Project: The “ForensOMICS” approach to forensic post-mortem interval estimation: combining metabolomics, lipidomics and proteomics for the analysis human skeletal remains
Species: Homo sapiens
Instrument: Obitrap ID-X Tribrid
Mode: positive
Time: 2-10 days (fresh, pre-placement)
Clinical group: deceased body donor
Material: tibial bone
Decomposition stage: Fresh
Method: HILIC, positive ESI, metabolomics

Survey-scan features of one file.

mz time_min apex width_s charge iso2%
224.1000 2.88 4.2e4 5 - -
369.1764 2.88 4.1e4 3 - -
517.3241 2.89 7.4e4 6 3 -
219.1735 2.89 6.8e4 8 - -
173.4623 2.90 2.6e5 4 - -
174.1118 2.90 1.2e5 5 - -
262.1793 2.90 6.6e4 4 - -
799.9719 2.90 6.5e4 5 2 -
502.9833 2.90 6.3e4 7 - -
778.4623 2.90 5.2e4 5 - -
821.0127 2.91 1.5e5 6 - -
276.1544 2.91 1.3e5 4 - -
114.0545 2.91 6.7e4 5 - -
172.0962 2.91 5.2e4 4 - -
239.0995 2.91 4.8e4 10 - -
798.9996 2.92 1.5e5 6 - -
199.0707 2.92 1.0e5 4 - -
269.0525 2.92 6.3e4 4 - -
471.2916 2.92 4.5e4 3 - -
399.3574 2.93 1.5e5 3 - -
142.0494 2.93 7.3e4 4 - -
269.0736 2.93 7.0e4 3 - -
579.8266 2.93 6.1e4 3 - -
327.2268 2.93 2.5e5 4 1 -
127.0497 2.93 2.5e5 3 - -
494.8105 2.93 2.2e5 8 - -
300.2887 2.93 1.6e5 3 - -
471.7945 2.93 1.1e5 8 - -
282.2782 2.93 1.0e5 3 - -
349.1827 2.93 1.0e5 5 - -
139.1224 2.93 9.7e4 7 - -
350.1679 2.93 8.1e4 3 - -
184.1074 2.93 7.8e4 8 - -
437.2348 2.93 7.3e4 5 - -
110.0596 2.93 6.3e4 7 - -
576.3590 2.93 5.2e4 5 - -
815.0750 2.93 5.1e4 9 - -
305.1562 2.93 5.0e4 6 - -
784.4873 2.93 5.0e4 18 - -
637.1124 2.93 4.9e4 7 - -
142.0857 2.93 4.7e4 5 - -
821.5148 2.93 4.5e4 4 - -
697.4380 2.93 4.2e4 13 - -
828.5136 2.93 4.1e4 6 - -
118.0857 2.94 1.6e5 6 - -
286.1752 2.94 1.1e5 5 - -
328.1857 2.94 1.1e5 3 - -
308.1571 2.94 7.3e4 6 - -
220.1172 2.94 7.3e4 5 - -
254.1126 2.94 7.1e4 5 - -
293.1577 2.94 5.5e4 3 - -
572.9318 2.94 4.5e4 7 - -
392.7484 2.94 4.5e4 4 - -
646.9687 2.94 4.0e4 6 - -
929.5735 2.95 2.3e5 3 2 -
155.0809 2.95 1.9e5 3 - -
343.1604 2.95 1.4e5 3 - -
362.2530 2.95 1.2e5 6 - -
393.2091 2.95 9.7e4 6 - -
384.2353 2.95 9.4e4 4 - -
880.6121 2.95 7.1e4 3 - -
324.1522 2.95 7.0e4 3 - -
367.2688 2.95 6.3e4 23 - -
789.6109 2.95 4.7e4 2 - -
651.1198 2.95 4.4e4 7 - -
286.1388 2.96 1.4e5 3 - -
365.1426 2.96 1.2e5 4 - -
951.5866 2.96 1.1e5 9 2 -
344.1921 2.96 6.0e4 2 - -
166.0856 2.96 5.9e4 4 - -
205.0551 2.96 5.5e4 4 - -
308.1207 2.96 5.1e4 3 - -
326.2316 2.96 4.9e4 6 - -
328.2655 2.96 4.6e4 24 - -
641.0712 2.97 1.8e5 7 - -
388.2188 2.97 5.4e4 3 - -
160.0962 2.98 1.2e5 5 - -
167.1060 2.98 5.1e4 7 - -
641.7392 2.98 4.4e4 5 - -
655.0778 2.99 2.6e5 8 1 -
327.0070 2.99 1.3e5 9 - -
421.1685 2.99 4.4e4 2 - -
627.0636 2.99 4.0e4 6 - -
324.1154 2.99 4.0e4 3 - -
640.4023 3.00 3.2e5 9 3 -
103.0860 3.00 2.7e5 2 - -
655.7467 3.00 1.5e5 9 - -
995.6126 3.00 4.4e4 9 2 -
225.1225 3.01 1.9e5 4 - -
670.0876 3.01 1.8e5 7 - -
214.1178 3.01 1.3e5 4 - -
641.4053 3.01 1.0e5 6 - -
134.0707 3.01 1.0e5 4 - -
242.1490 3.01 9.6e4 5 - -
149.0228 3.01 7.5e4 51 - -
264.1310 3.01 6.6e4 3 - -
973.5998 3.01 6.2e4 8 2 -
666.4659 3.01 5.6e4 13 - -
290.2063 3.01 5.2e4 3 - -
143.0809 3.01 4.7e4 5 - -
197.1277 3.02 1.2e5 3 - -
670.4219 3.02 1.0e5 8 - -
166.0969 3.02 9.9e4 5 - -
418.2639 3.02 5.4e4 5 - -
655.4122 3.03 2.3e5 9 - -
357.2115 3.03 7.7e4 9 - -
462.2901 3.03 5.4e4 5 - -
524.7070 3.03 5.2e4 6 - -
304.1281 3.03 4.8e4 3 - -
146.0936 3.04 5.9e4 4 - -
670.7560 3.04 5.4e4 6 - -
612.7589 3.04 4.5e4 7 - -
684.4281 3.05 1.2e5 8 3 -
379.1936 3.05 8.2e4 5 - -
518.0809 3.05 5.4e4 5 - -
374.2381 3.05 4.9e4 7 - -
443.3393 3.05 4.1e4 8 - -
156.1126 3.06 1.3e5 4 - -
669.7531 3.07 2.3e5 7 - -
703.5727 3.07 1.5e5 5 1 -
398.2391 3.07 8.1e4 4 - -
243.1694 3.07 7.1e4 4 - -
699.4381 3.07 6.6e4 6 3 -
665.7945 3.07 4.3e4 25 - -
371.3264 3.08 2.9e5 4 1 -
340.2586 3.08 2.0e5 4 - -
699.1039 3.08 1.6e5 2 - -
335.1674 3.08 1.5e5 8 - -
313.1853 3.08 1.4e5 7 - -
420.2210 3.08 1.3e5 4 - -
355.1967 3.08 1.2e5 3 - -
622.4383 3.08 1.1e5 3 - -
194.1169 3.08 1.0e5 26 - -
449.2385 3.08 8.5e4 4 - -
554.3919 3.08 7.8e4 4 - -
651.4540 3.08 7.6e4 5 - -
406.2052 3.08 7.6e4 4 - -
367.1970 3.08 7.0e4 11 - -
372.2235 3.08 6.9e4 8 - -
310.1368 3.08 6.3e4 3 - -
701.5579 3.08 5.5e4 9 - -
627.4348 3.08 5.4e4 8 - -
848.5121 3.08 5.3e4 8 - -
569.0675 3.08 5.3e4 23 - -
612.4246 3.08 5.1e4 9 - -
180.1013 3.08 5.1e4 5 - -
291.1405 3.08 4.7e4 5 - -
539.8425 3.08 4.6e4 8 - -
804.4869 3.08 4.5e4 4 - -
572.9320 3.08 4.4e4 13 - -
154.0969 3.09 1.7e5 4 - -
394.2054 3.09 1.2e5 4 - -
238.1793 3.09 1.2e5 3 - -
401.2024 3.09 5.4e4 4 - -
384.2236 3.09 4.5e4 17 - -
300.1544 3.10 1.2e5 4 - -
427.2178 3.10 8.8e4 4 - -
383.2398 3.10 8.5e4 4 - -
421.2052 3.10 8.2e4 4 - -
136.1116 3.10 8.0e4 6 - -
708.5096 3.10 7.1e4 7 - -
313.1496 3.10 5.9e4 3 - -
537.5337 3.10 4.3e4 36 - -
127.1225 3.11 2.1e5 5 - -
265.1151 3.11 1.2e5 5 - -
399.2232 3.11 1.2e5 4 - -
309.1525 3.11 9.0e4 5 - -
472.2754 3.11 7.7e4 5 - -
444.2807 3.11 7.3e4 4 - -
358.2440 3.11 6.1e4 4 - -
328.1857 3.11 5.7e4 4 - -
178.1220 3.11 5.6e4 17 - -
339.2018 3.11 4.4e4 2 - -
230.1492 3.11 4.4e4 3 - -
457.2763 3.11 4.3e4 5 - -
296.1595 3.12 1.5e5 5 - -
270.1439 3.12 1.5e5 6 - -
529.2230 3.12 1.4e5 4 - -
350.0928 3.12 1.2e5 5 - -
710.4145 3.12 1.1e5 5 1 -
288.1908 3.12 9.6e4 4 - -
140.0701 3.12 7.0e4 6 - -
157.0966 3.12 6.9e4 5 - -
757.0338 3.12 6.8e4 8 - -
372.0749 3.12 6.6e4 6 - -
287.0969 3.12 5.8e4 5 - -
273.0837 3.12 4.7e4 2 - -
637.1124 3.12 4.7e4 4 - -
745.5853 3.12 4.4e4 7 - -
646.9695 3.12 4.3e4 5 - -
284.1596 3.12 4.0e4 10 - -
153.0654 3.13 2.7e5 3 - -
112.0752 3.13 5.8e4 5 - -
332.2282 3.13 4.6e4 5 - -
149.0705 3.13 4.0e4 18 - -
224.1000 3.14 2.3e5 5 - -
666.3886 3.14 2.0e5 6 1 -
110.0596 3.14 1.2e5 5 - -
192.1377 3.14 1.1e5 9 - -
623.3659 3.14 1.1e5 6 - -
